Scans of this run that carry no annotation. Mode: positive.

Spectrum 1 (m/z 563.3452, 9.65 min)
(95.0546 61%);
(158.9656 68%);
(297.0682 52%);
(443.3114 70%);
(472.0706 56%);
(475.3394 64%);
(503.3308 53%);
(561.3571 96%);
(561.4006 100%);
(561.4451 84%)

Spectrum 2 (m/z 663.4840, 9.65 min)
(139.0334 14%);
(291.1858 16%);
(449.2863 18%);
(461.2218 15%);
(519.3685 16%);
(561.3726 22%);
(562.3746 15%);
(629.4550 16%);
(661.3026 39%);
(661.4636 100%)

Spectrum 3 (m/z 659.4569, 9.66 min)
(313.2707 90%);
(349.1921 57%);
(405.2210 43%);
(473.2239 100%);
(487.2544 81%);
(507.3920 42%);
(515.2504 50%);
(561.3758 52%);
(572.4004 50%);
(657.4252 57%)

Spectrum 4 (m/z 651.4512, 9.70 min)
(212.0637 27%);
(225.0725 26%);
(379.2484 40%);
(449.3281 30%);
(531.3565 28%);
(563.3456 25%);
(615.4362 35%);
(617.4434 25%);
(618.4420 26%);
(649.4263 100%)

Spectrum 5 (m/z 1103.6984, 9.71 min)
(110.0741 3%);
(189.0515 4%);
(298.9205 3%);
(329.2586 3%);
(561.3751 8%);
(563.3391 100%);
(564.3383 25%);
(565.3396 12%);
(589.4061 3%);
(860.1324 3%)

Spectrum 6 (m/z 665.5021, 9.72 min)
(226.9512 7%);
(337.2709 8%);
(505.3477 9%);
(561.3781 8%);
(645.4615 7%);
(661.4651 12%);
(662.3101 13%);
(662.4672 47%);
(663.3179 15%);
(663.4681 100%)

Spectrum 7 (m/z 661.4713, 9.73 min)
(313.2715 25%);
(365.1931 15%);
(505.3546 15%);
(506.3475 15%);
(533.3615 17%);
(575.2735 25%);
(589.4012 15%);
(658.4573 17%);
(659.4447 73%);
(661.4621 100%)

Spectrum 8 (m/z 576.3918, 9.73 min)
(149.0994 44%);
(247.1368 47%);
(313.2718 48%);
(349.2314 58%);
(425.3091 47%);
(506.3408 55%);
(559.4430 66%);
(561.4387 71%);
(565.4121 51%);
(573.3915 100%)

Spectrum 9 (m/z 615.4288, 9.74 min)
(181.1688 14%);
(225.1632 13%);
(251.1204 13%);
(376.2182 16%);
(414.2133 14%);
(450.3282 15%);
(560.3074 16%);
(601.4291 13%);
(613.4156 31%);
(615.4240 100%)

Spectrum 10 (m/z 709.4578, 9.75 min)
(313.2726 15%);
(407.2774 23%);
(507.3679 26%);
(508.3654 14%);
(519.3654 26%);
(579.3889 22%);
(580.3901 14%);
(707.4219 16%);
(707.4805 13%);
(709.4503 100%)

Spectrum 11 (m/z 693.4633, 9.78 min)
(211.0587 9%);
(407.2840 10%);
(507.3638 18%);
(508.3698 10%);
(519.3632 28%);
(534.3808 8%);
(563.3835 13%);
(607.3704 8%);
(691.4446 18%);
(693.4531 100%)

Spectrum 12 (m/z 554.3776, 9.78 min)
(95.0529 10%);
(113.0595 9%);
(299.0481 9%);
(320.1812 10%);
(428.2455 10%);
(523.3577 10%);
(551.4034 20%);
(551.8826 9%);
(552.3970 18%);
(554.3730 100%)

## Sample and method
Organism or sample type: Cyanobacteria
Mass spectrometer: maXis
Preparation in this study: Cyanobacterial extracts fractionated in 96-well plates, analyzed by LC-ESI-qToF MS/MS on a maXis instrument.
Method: LC-ESI-qToF MS/MS, maXis
Study: Cyanobacteria
